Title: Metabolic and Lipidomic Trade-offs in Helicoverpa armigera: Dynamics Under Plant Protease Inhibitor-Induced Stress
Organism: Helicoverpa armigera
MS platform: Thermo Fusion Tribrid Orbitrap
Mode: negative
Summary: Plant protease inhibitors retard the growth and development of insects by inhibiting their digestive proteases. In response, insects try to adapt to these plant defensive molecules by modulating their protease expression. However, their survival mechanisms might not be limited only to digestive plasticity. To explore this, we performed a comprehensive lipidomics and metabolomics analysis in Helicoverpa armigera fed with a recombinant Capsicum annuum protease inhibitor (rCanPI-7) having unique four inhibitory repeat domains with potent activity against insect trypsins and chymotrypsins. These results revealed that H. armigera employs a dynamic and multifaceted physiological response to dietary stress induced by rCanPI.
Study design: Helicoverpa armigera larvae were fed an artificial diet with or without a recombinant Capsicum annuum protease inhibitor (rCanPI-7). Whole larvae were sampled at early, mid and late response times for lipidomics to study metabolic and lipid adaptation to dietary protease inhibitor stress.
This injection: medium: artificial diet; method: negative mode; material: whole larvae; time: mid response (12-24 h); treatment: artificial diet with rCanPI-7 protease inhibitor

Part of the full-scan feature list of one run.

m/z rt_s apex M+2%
817.6107 712 6.9e5 -
911.5750 712 9.8e4 -
775.6016 714 1.2e7 12
756.5580 714 4.3e5 11
816.6245 714 1.4e5 -
806.6086 714 1.3e5 -
765.5725 714 1.1e5 30
787.5995 716 1.6e5 11
726.5492 718 1.0e7 -
794.5349 718 5.4e5 -
898.5816 719 1.6e6 15
856.6095 719 9.1e5 15
805.6062 719 1.7e5 -
821.5716 719 9.6e4 -
830.5967 721 2.2e7 13
728.5599 723 4.6e6 10
830.5777 723 4.7e5 -
744.5570 725 5.1e6 11
628.5541 725 9.7e5 10
598.5440 725 2.2e5 9
820.5678 725 2.1e5 -
830.6421 725 1.0e5 -
652.5541 727 9.9e5 9
423.4219 727 1.3e5 -
752.5617 728 1.3e6 -
812.5452 728 3.7e5 12
610.5443 730 9.8e6 -
640.5541 730 5.3e5 8
715.5783 730 2.5e5 15
622.5432 730 1.6e5 8
613.5508 730 1.3e5 -
818.6398 730 1.1e5 -
829.5846 732 2.6e5 -
770.5730 734 1.3e6 13
838.5581 734 1.3e5 14
796.5876 734 1.0e5 -
740.5624 735 6.4e5 -
600.5148 735 3.8e5 27
778.6181 735 3.7e5 5
966.5690 735 2.4e5 -
